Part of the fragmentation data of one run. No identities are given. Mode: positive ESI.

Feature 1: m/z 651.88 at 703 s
**top (above 50% of base peak)** 158.97	226.95
**high (20-50%)** 244.99	282.32	298.92	379.92
**mid (5-20%)** 129.99	150.13	174.95	175.96	242.94	243.95	244.93	253.98	283.32	310.35	311.93	339.14	456.87	472.91	493.55	520.60	521.60	524.60	613.83	620.80	648.45	649.42

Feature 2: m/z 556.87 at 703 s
**top (above 50% of base peak)** 226.95
**mid (5-20%)** 128.95	135.00	150.98	158.97	173.08	200.96	201.96	218.93	243.06	254.28	260.47	264.19	265.96	270.98	276.93	277.15	285.06	342.87	342.95	381.88	431.36	436.90	505.89	526.68	554.37	554.65	557.17

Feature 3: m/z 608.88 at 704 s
**top (above 50% of base peak)** 200.95
**high (20-50%)** 265.97	270.98
**mid (5-20%)** 129.99	158.97	226.73	226.95	228.96	237.16	255.24	266.97	268.86	271.98	296.33	298.93	301.22	310.32	336.93	378.93	398.88	400.18	404.91	492.54	539.28	544.87	570.52	606.42	608.52

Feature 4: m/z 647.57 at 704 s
**top (above 50% of base peak)** 226.95	282.32	647.57
**high (20-50%)** 132.99	158.97	200.96	239.97	286.91	291.24	294.94	309.01	309.99	337.94	342.00	375.94	377.11	406.96	416.89	454.32	456.88	466.85	520.27	520.59	522.62	544.87	557.64	574.23	647.44

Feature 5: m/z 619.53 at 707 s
**top (above 50% of base peak)** 619.53
**high (20-50%)** 216.93	226.96	242.93	261.11	309.99	313.29	617.46	619.46
**mid (5-20%)** 158.96	200.95	232.93	265.97	268.94	277.19	278.01	289.22	336.93	341.30	376.22	400.90	430.92	472.91	517.39	530.49	559.05	616.56	617.55

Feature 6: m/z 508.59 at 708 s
**top (above 50% of base peak)** 508.59
**mid (5-20%)** 158.97	270.32	475.32
**low (below 5%)** 129.99	135.05	162.94	170.96	221.11	226.25	226.96	230.91	230.94	242.28	252.88	256.30	298.91	398.88	421.22	437.23	469.32	475.47	483.93	490.37	505.34	506.31	506.56	508.70

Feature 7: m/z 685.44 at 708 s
**top (above 50% of base peak)** 619.53	685.44
**high (20-50%)** 620.53
**mid (5-20%)** 158.97	164.92	200.95	226.05	226.96	265.97	301.92	304.98	335.26	359.05	360.02	368.92	415.86	429.09	472.90	502.89	514.89	524.83	570.87	597.86	620.60	621.54	623.47	683.45	685.57

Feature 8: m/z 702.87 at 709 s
**top (above 50% of base peak)** 226.95
**high (20-50%)** 362.93
**mid (5-20%)** 158.96	227.96	294.94	430.93
**low (below 5%)** 150.13	249.19	267.13	363.94	453.95	648.82

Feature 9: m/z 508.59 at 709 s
**top (above 50% of base peak)** 508.59
**mid (5-20%)** 380.88
**low (below 5%)** 120.99	158.97	162.94	183.07	192.07	200.95	221.98	226.95	237.11	240.92	242.28	256.31	257.31	270.32	282.31	318.01	335.23	371.16	373.12	375.10	397.09	462.35	464.51	495.66	508.33	508.80

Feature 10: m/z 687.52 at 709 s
**top (above 50% of base peak)** 619.53
**high (20-50%)** 620.54	621.53	685.44
**mid (5-20%)** 111.32	135.01	150.12	158.97	200.95	228.96	243.94	265.96	277.97	282.04	294.93	341.32	355.08	361.49	423.17	465.23	481.89	561.49	617.22	619.45	621.85	674.01	680.79	687.43

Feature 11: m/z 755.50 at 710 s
**top (above 50% of base peak)** 619.53
**high (20-50%)** 404.92	620.54	621.55	711.39	755.44
**mid (5-20%)** 158.96	184.09	226.95	227.96	265.96	268.93	269.81	362.92	375.95	402.96	481.15	508.85	540.88	587.86	612.54	621.39	647.57	666.82	676.86	712.39	755.50	755.69

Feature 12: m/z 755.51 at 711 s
**top (above 50% of base peak)** 619.53	620.54
**high (20-50%)** 158.96	226.96
**mid (5-20%)** 129.99	157.08	261.20	265.97	270.98	310.02	339.07	362.94	366.90	381.30	399.17	404.91	410.24	549.17	584.82	619.93	621.54	647.55	648.59	686.45	711.37	712.40	712.49	755.48

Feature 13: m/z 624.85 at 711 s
**top (above 50% of base peak)** 226.95
**high (20-50%)** 158.97	175.03	200.95	216.93	218.93	227.97	244.98	245.99	422.90	621.43	622.52	624.64
**mid (5-20%)** 90.98	201.96	229.73	248.10	283.09	284.90	341.31	352.89	398.88	437.19	479.05	582.99	621.55	621.59	622.42

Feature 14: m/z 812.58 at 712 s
**top (above 50% of base peak)** 150.13
**mid (5-20%)** 134.10	135.11	151.13	158.97	200.95	226.95	265.97	337.13	337.92	363.29	364.93	401.95	430.92	498.90	515.89	608.87	619.54	648.56	676.87
**low (below 5%)** 129.99	147.12	152.13	362.93	405.93	469.94	479.88	752.68

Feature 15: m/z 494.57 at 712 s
**top (above 50% of base peak)** 494.57
**mid (5-20%)** 129.99	158.96	179.08	179.11	198.96	205.12	255.05	266.89	270.98	282.32	357.15	457.36	491.50
**low (below 5%)** 150.13	203.97	270.32	335.22	358.14	431.39	492.43	494.70

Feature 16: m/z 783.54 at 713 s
**top (above 50% of base peak)** 647.56
**high (20-50%)** 158.96	226.95	336.93	430.93	648.57
**mid (5-20%)** 122.10	123.09	150.13	184.07	187.30	266.97	333.96	378.91	440.96	443.95	446.91	455.13	534.84	541.90	570.86	579.81	597.50	608.89	642.87	649.57	650.29	781.54

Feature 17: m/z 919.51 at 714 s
**top (above 50% of base peak)** 294.94
**high (20-50%)** 226.95	295.94	647.56
**mid (5-20%)** 158.96	228.96	321.17	323.15	335.15	356.07	362.92	440.88	466.20	469.35	469.94	474.93	510.58	582.87	622.89	651.87	663.52	764.32	776.83	787.87	828.79	837.80	866.82	870.97

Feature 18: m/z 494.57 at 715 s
**top (above 50% of base peak)** 494.57
**mid (5-20%)** 116.06	150.13	158.96	172.12	224.94	226.95	230.93	270.32	277.15	278.17	344.05	347.15	375.88	381.30	386.20	453.49	453.54	480.84	492.30	494.29	494.48	494.52
**low (below 5%)** 162.94	189.19	273.11	416.91	489.04

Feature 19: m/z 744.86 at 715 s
**top (above 50% of base peak)** 200.96	226.95	265.97	336.93	362.93
**high (20-50%)** 158.97	176.08	201.95	202.96	228.96	270.98	292.05	294.94	333.96	336.79	339.07	402.94	404.92	430.92	446.91	469.95	472.89	472.94	523.14	544.86	587.78	621.54	741.68

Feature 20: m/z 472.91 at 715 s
**top (above 50% of base peak)** 200.95
**high (20-50%)** 158.97	415.25	471.33
**mid (5-20%)** 132.99	135.00	172.12	197.07	197.98	211.09	216.93	217.11	226.95	228.96	249.16	265.96	269.14	270.98	327.14	333.94	334.97	335.13	336.94	339.14	375.29	398.90	471.26	473.16

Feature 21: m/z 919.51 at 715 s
**top (above 50% of base peak)** 226.95
**high (20-50%)** 158.96	294.94
**mid (5-20%)** 136.11	197.09	201.96	225.92	295.95	297.14	362.93	379.93	430.91	434.89	438.20	446.90	447.90	469.92	476.22	514.91	583.89	584.92	620.53	641.83	647.88	697.92	748.86	760.83	847.83

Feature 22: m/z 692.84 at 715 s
**top (above 50% of base peak)** 216.92	226.95
**high (20-50%)** 123.04	135.00	158.96	190.92	217.93	265.97	283.29	284.91	285.93	294.94	336.92	352.92	354.90	367.01	416.89	422.88	447.20	482.54	488.87	521.35	621.55	624.83
**mid (5-20%)** 150.98	235.13	243.94	347.29

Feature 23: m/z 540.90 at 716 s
**top (above 50% of base peak)** 200.95
**high (20-50%)** 135.00	158.97	226.96
**mid (5-20%)** 129.99	130.99	197.98	201.96	213.08	226.88	227.96	229.05	237.97	239.97	265.98	270.98	276.93	298.91	311.94	336.94	337.93	349.16	392.28	459.10	470.84	492.57	539.30	541.18

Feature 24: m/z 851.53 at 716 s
**top (above 50% of base peak)** 158.97	226.95
**high (20-50%)** 90.98	189.14	223.14	227.10	227.96	243.94	266.97	310.93	368.91	379.92	401.22	404.91	405.93	413.26	430.90	443.92	507.25	514.86	516.93	531.40	576.11	580.93	601.86	647.56	687.65	785.53

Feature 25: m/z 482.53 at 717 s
**top (above 50% of base peak)** 482.53
**mid (5-20%)** 108.09	112.12	158.96	200.96	208.89	212.24	218.11	221.12	226.95	230.25	230.92	240.27	251.12	254.29	255.29	257.30	258.29	282.32	286.31	296.34	297.34	335.21	441.35	464.52	465.54	466.53	480.52

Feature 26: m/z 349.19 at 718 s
**top (above 50% of base peak)** 349.19
**mid (5-20%)** 142.95	227.18	242.06	278.61	318.21	324.17	349.28

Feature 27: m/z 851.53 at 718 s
**top (above 50% of base peak)** 226.95
**high (20-50%)** 158.96	265.97
**mid (5-20%)** 90.98	123.04	160.97	216.93	218.15	227.96	294.94	403.00	430.93	432.92	443.94	446.84	446.89	490.87	514.89	620.85	647.57	648.59	650.88	719.88	731.81	732.70	760.79	781.55	851.83

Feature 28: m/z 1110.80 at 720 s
**top (above 50% of base peak)** 498.91	770.84
**high (20-50%)** 158.96	265.97	266.96	294.96	352.89	362.95	388.19	421.90	430.93	432.92	469.94	534.05	546.85	566.90	634.88	635.89	650.57	702.87	728.31	766.75	783.81	834.71	838.82	905.02	943.35	1049.37

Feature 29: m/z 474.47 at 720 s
**top (above 50% of base peak)** 132.99	135.01	200.96	201.96	226.96	418.30	472.33	474.46
**high (20-50%)** 132.97	140.05	158.96	161.29	202.99	204.47	212.13	270.98	273.13	285.13	307.15	352.86	361.28	392.92	471.34	474.27
**mid (5-20%)** 199.96	224.96

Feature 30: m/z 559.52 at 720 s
**top (above 50% of base peak)** 559.52
**mid (5-20%)** 126.90	158.97	216.92	226.96	275.07	310.92	400.90	559.75
**low (below 5%)** 193.09	200.96	224.13	230.93	247.16	276.94	288.15	311.03	316.88	320.87	357.16	374.23	425.13	464.84	466.86	489.84	517.14	559.40	559.59

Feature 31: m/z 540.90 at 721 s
**top (above 50% of base peak)** 200.95
**high (20-50%)** 135.00	226.96	281.30
**mid (5-20%)** 125.02	129.99	136.01	150.13	158.97	159.97	161.75	197.98	201.96	202.99	226.27	253.12	282.28	298.92	300.69	314.89	370.89	385.15	399.88	458.25	493.56	494.16	540.53	540.57

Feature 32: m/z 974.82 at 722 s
**top (above 50% of base peak)** 226.95	362.93	430.92	647.57
**high (20-50%)** 216.92	236.98	294.95	498.91	566.90	567.91	601.84	625.81	634.89	702.84	702.88	770.85	770.90
**mid (5-20%)** 158.97	200.95	352.90	364.92	442.46	452.48	570.85	633.62	638.84	649.58	652.92

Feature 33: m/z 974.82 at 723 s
**top (above 50% of base peak)** 226.95	362.93	430.92	498.90	566.90
**high (20-50%)** 145.96	216.92	226.29	227.55	243.95	282.98	410.16	433.31	499.90	502.00	604.91	634.89	636.91	702.85	728.14
**mid (5-20%)** 227.96	351.14	469.92	496.85	568.90	655.88	706.85	796.82

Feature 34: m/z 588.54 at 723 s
**top (above 50% of base peak)** 226.95	588.54
**high (20-50%)** 61.55	130.00	135.01	216.92	263.13	270.28	298.92	420.89	440.98	493.87	499.13	519.26	526.44	586.37
**mid (5-20%)** 158.97	200.96	321.17	336.93	340.91	443.23	481.31	501.37	540.52	551.84	565.60	586.60

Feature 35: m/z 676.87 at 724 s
**top (above 50% of base peak)** 200.95	265.97	270.98
**high (20-50%)** 108.95	129.99	135.01	150.13	158.97	197.98	218.92	226.96	271.98	336.93	338.89	359.21	362.93	399.31	401.93	402.96	404.92	406.95	430.93	443.93	515.89
**mid (5-20%)** 344.22	380.93	434.90	664.71

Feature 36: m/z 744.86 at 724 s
**top (above 50% of base peak)** 226.95	472.91
**high (20-50%)** 200.96	265.96	268.95	270.98	382.30	404.41	405.95	406.96	430.91	469.93	472.96	514.93	540.89	647.56
**mid (5-20%)** 135.01	150.14	239.12	324.90	336.94	338.97	404.91	428.86	447.91	474.97	498.90	655.79

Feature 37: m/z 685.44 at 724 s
**top (above 50% of base peak)** 685.44
**high (20-50%)** 216.93	226.95
**mid (5-20%)** 135.00	150.13	158.97	174.95	179.07	219.06	233.16	265.96	270.99	277.97	281.04	282.08	298.91	322.09	369.20	380.93	440.12	516.46	541.20	592.84	620.55	626.80	647.57	649.47	683.59

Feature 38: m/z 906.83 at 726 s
**top (above 50% of base peak)** 226.95	362.93	430.92	498.91
**high (20-50%)** 566.90
**mid (5-20%)** 158.97	216.93	228.95	265.96	294.94	321.23	326.06	336.94	363.96	378.91	380.93	428.06	445.97	566.95	588.56	634.88	638.41	647.59	718.87	751.14	795.24	840.57	902.60

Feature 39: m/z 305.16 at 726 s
**top (above 50% of base peak)** 91.05	212.24	305.16
**high (20-50%)** 204.02	250.14	305.21

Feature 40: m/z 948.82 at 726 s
**top (above 50% of base peak)** 226.95	608.88	647.57	676.88
**high (20-50%)** 158.97	255.95	362.93	537.94	540.88	566.89	568.90	608.93	673.89	674.91	676.87	677.39	678.95	741.87	809.88	814.84	816.91	845.28	854.33	859.17	899.83	902.78	903.30	944.05

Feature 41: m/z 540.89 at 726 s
**top (above 50% of base peak)** 200.95
**high (20-50%)** 158.96	226.96	265.96	270.99	403.02
**mid (5-20%)** 132.99	135.00	165.05	195.10	197.98	204.00	222.98	239.00	254.29	255.30	257.00	271.29	282.29	283.30	375.93	391.18	410.10	451.52	492.57	537.50	537.59	538.54

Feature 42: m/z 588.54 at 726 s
**top (above 50% of base peak)** 588.54
**high (20-50%)** 129.99	135.00	158.97	162.94	197.98	200.95	226.95	247.10	249.91	294.96	298.04	298.93	312.33	336.93	362.92	388.89	392.28	508.85	541.53	586.42
**mid (5-20%)** 136.11	202.97	276.20	277.00	297.66	360.90	586.92

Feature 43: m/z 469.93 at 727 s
**top (above 50% of base peak)** 129.99
**high (20-50%)** 90.98	116.05	158.97	172.13	181.09	197.98	200.95	235.13	265.97	280.92	287.14	296.33	308.91	335.20	395.17	443.11	451.22
**mid (5-20%)** 205.80	211.11

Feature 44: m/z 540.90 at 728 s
**top (above 50% of base peak)** 200.96	226.95
**high (20-50%)** 105.00	129.99	135.00	158.97	197.97	209.09	266.98	271.14	282.31	283.32
**mid (5-20%)** 190.07	202.96	235.14	252.88	254.30	265.97	267.17	338.06	359.92	384.02	404.93	478.53	492.55	494.52	538.50	538.82

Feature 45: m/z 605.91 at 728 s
**top (above 50% of base peak)** 200.95	226.95	265.96
**high (20-50%)** 129.99	158.96	336.93	603.89
**mid (5-20%)** 53.26	90.98	132.99	149.06	195.10	216.92	226.92	243.94	264.98	266.96	282.33	317.10	337.07	406.90	422.86	472.35	488.85	521.83	557.84	563.46	602.58

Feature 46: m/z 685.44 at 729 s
**top (above 50% of base peak)** 685.44
**high (20-50%)** 158.97	226.96	295.17	362.93
**mid (5-20%)** 132.99	149.06	200.96	216.92	242.93	276.98	298.92	323.18	336.93	352.91	366.90	430.94	470.83	547.32	560.86	620.51	624.54	624.83	628.56	646.77	683.44	683.58	685.22

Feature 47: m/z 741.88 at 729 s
**top (above 50% of base peak)** 200.95	226.95	265.96	336.93	404.93
**high (20-50%)** 135.01	158.96	242.94	266.97	270.97	294.94	297.94	309.14	362.93	381.30	399.16	401.94	406.23	466.87	488.84	503.90	504.23	573.89	675.59	676.61	735.79	738.78	741.81

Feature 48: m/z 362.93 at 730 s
**top (above 50% of base peak)** 158.96
**high (20-50%)** 226.95
**mid (5-20%)** 90.98	129.99	134.08	159.97	161.27	186.13	191.03	230.07	232.06	240.07	242.06	251.12	251.14	263.17	291.16	361.23	363.20	363.25

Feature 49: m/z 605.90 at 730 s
**top (above 50% of base peak)** 200.95	226.95
**high (20-50%)** 129.99	158.96	265.97	336.92
**mid (5-20%)** 128.95	196.04	197.98	228.96	240.92	268.93	269.01	282.32	290.92	311.94	320.29	335.14	361.14	362.93	420.33	434.89	466.86	494.57	563.21	578.84	602.46	603.40

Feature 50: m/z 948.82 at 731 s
**top (above 50% of base peak)** 226.95	294.94	676.87	741.89	746.90	770.84
**high (20-50%)** 243.95	265.97	326.08	362.94	427.23	432.92	498.91	540.91	541.90	591.86	608.88	647.57	663.96	678.92	680.36	721.84	744.85	760.46	834.74	839.36	848.76	904.46

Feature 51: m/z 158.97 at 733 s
**top (above 50% of base peak)** 145.07	146.08
**high (20-50%)** 118.06	130.06	131.06	144.08	157.09
**mid (5-20%)** 146.60

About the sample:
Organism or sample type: Homo sapiens
MS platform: maXis
Preparation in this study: Mucus samples analysed by UPLC-MS/MS on a maXis QTOF instrument.
Study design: Mucus samples from cystic fibrosis patients (paired lung and sinus), non-CF sinusitis patients and healthy controls were profiled by LC-MS/MS. The design allows comparing sample site (lung vs sinus) within patients.
Material: sinus mucus
Project: CF sinusitis samples
MassIVE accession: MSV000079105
